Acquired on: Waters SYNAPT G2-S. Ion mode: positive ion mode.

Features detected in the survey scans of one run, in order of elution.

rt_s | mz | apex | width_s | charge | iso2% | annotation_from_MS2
231 | 473.198 | 6.3e3 | 15 | - | - |
231 | 165.055 | 6.0e3 | 24 | - | - |
231 | 316.212 | 3.6e3 | 32 | - | - |
234 | 449.142 | 6.4e4 | 20 | - | - |
234 | 233.118 | 1.6e4 | 12 | - | - |
234 | 131.050 | 1.5e4 | 28 | - | - |
234 | 425.144 | 1.2e4 | 17 | 1 | - |
234 | 137.060 | 7.5e3 | 20 | - | - |
234 | 387.162 | 7.4e3 | 12 | - | - |
234 | 215.107 | 5.2e3 | 20 | - | - |
234 | 189.091 | 4.6e3 | 25 | - | - |
234 | 199.076 | 3.7e3 | 12 | - | - |
238 | 185.116 | 9.1e3 | 20 | - | - |
238 | 251.127 | 8.2e3 | 15 | - | - |
242 | 421.147 | 7.2e4 | 13 | 1 | - |
242 | 245.115 | 1.9e4 | 13 | - | - |
242 | 159.118 | 1.8e4 | 13 | 1 | - | C12H15+
242 | 205.123 | 1.2e4 | 17 | - | - | C13H17O2+
242 | 163.076 | 7.7e3 | 17 | - | - |
242 | 311.147 | 7.2e3 | 17 | - | - |
242 | 437.118 | 6.7e3 | 25 | - | - |
242 | 117.070 | 6.0e3 | 17 | - | - |
242 | 443.130 | 4.8e3 | 13 | - | - |
242 | 303.170 | 3.8e3 | 45 | - | - |
251 | 213.091 | 5.5e4 | 13 | - | - |
251 | 265.105 | 1.1e4 | 25 | 1 | - |
251 | 227.059 | 9.4e3 | 17 | - | - |
251 | 326.196 | 7.5e3 | 17 | - | - |
251 | 233.076 | 6.5e3 | 17 | - | - |
251 | 399.162 | 6.0e3 | 17 | 1 | - |
251 | 152.062 | 3.9e3 | 17 | - | - |
254 | 197.081 | 4.2e4 | 20 | - | - | C10H13O4+
254 | 435.126 | 1.6e4 | 17 | - | - |
254 | 161.060 | 1.3e4 | 17 | - | - |
254 | 333.131 | 8.3e3 | 17 | - | - |
254 | 495.183 | 7.7e3 | 17 | - | - |
254 | 395.133 | 5.9e3 | 17 | - | - |
254 | 133.065 | 4.8e3 | 13 | - | - |
254 | 467.152 | 4.2e3 | 20 | - | - |
259 | 397.146 | 1.1e4 | 15 | - | - |
259 | 221.116 | 4.9e3 | 28 | - | - |
263 | 130.066 | 2.6e4 | 12 | - | - |
263 | 274.202 | 2.6e4 | 25 | - | - |
263 | 355.173 | 5.0e3 | 28 | - | - |
263 | 409.148 | 4.6e3 | 17 | 1 | - |
266 | 293.147 | 4.7e5 | 15 | 1 | 2 |
266 | 271.166 | 2.2e5 | 15 | 1 | - |
266 | 130.051 | 4.3e4 | 15 | - | - |
266 | 254.139 | 2.8e4 | 15 | - | - |
266 | 129.067 | 2.3e4 | 24 | - | - |
266 | 147.077 | 2.0e4 | 15 | - | - |
266 | 328.212 | 1.9e4 | 12 | 1 | - |
266 | 125.097 | 1.5e4 | 15 | 1 | - |
266 | 267.121 | 8.6e3 | 12 | - | - |
266 | 253.155 | 6.9e3 | 24 | - | - |
266 | 385.146 | 6.5e3 | 20 | - | - |
266 | 399.162 | 5.6e3 | 15 | - | - |
271 | 369.152 | 6.0e5 | 12 | 1 | - | C16H26NaO8+
271 | 429.173 | 3.4e5 | 13 | 1 | - | C18H30NaO10+
271 | 435.126 | 3.6e4 | 13 | 1 | - |
271 | 509.162 | 2.5e4 | 17 | - | - |
271 | 149.133 | 2.2e4 | 17 | - | - |
271 | 253.142 | 2.0e4 | 17 | - | - |
271 | 385.124 | 1.9e4 | 12 | 1 | - |
271 | 135.117 | 1.9e4 | 12 | - | - |
271 | 265.144 | 1.4e4 | 20 | - | - |
271 | 301.162 | 1.4e4 | 17 | - | - |
271 | 107.086 | 1.4e4 | 17 | - | - |
271 | 275.127 | 1.2e4 | 17 | - | - |
271 | 259.094 | 1.2e4 | 13 | - | - |
271 | 193.121 | 1.1e4 | 17 | - | - |
271 | 391.134 | 1.1e4 | 12 | - | - |
271 | 177.128 | 1.1e4 | 17 | - | - |
271 | 219.102 | 1.1e4 | 25 | - | - |
271 | 195.138 | 9.7e3 | 20 | - | - |
271 | 153.128 | 8.4e3 | 15 | - | - |
271 | 312.152 | 8.0e3 | 33 | - | - |
271 | 247.133 | 8.0e3 | 12 | - | - |
271 | 191.107 | 6.2e3 | 17 | - | - |
271 | 421.147 | 5.6e3 | 13 | - | - |
271 | 159.117 | 5.0e3 | 17 | - | - |
271 | 249.148 | 3.8e3 | 25 | - | - |
271 | 118.066 | 3.8e3 | 28 | - | - |
271 | 231.138 | 3.7e3 | 17 | - | - |
271 | 329.159 | 3.6e3 | 13 | - | - |
274 | 269.136 | 9.2e3 | 13 | - | - |
274 | 371.169 | 5.5e3 | 17 | - | - |
274 | 451.155 | 5.1e3 | 25 | - | - |
279 | 223.073 | 1.3e4 | 21 | 2 | - |
279 | 450.175 | 7.6e3 | 17 | - | - |
279 | 387.162 | 6.0e3 | 25 | - | - |
283 | 193.063 | 1.6e4 | 12 | - | - |
283 | 293.138 | 1.5e4 | 16 | 1 | - |
283 | 286.201 | 1.3e4 | 12 | 1 | - |
283 | 381.116 | 8.5e3 | 20 | - | - |
283 | 333.131 | 5.7e3 | 12 | - | - |
283 | 291.121 | 4.3e3 | 25 | - | - |
283 | 235.133 | 3.8e3 | 25 | - | - |
287 | 457.203 | 7.3e3 | 20 | - | - |
291 | 328.212 | 1.8e4 | 12 | - | - |
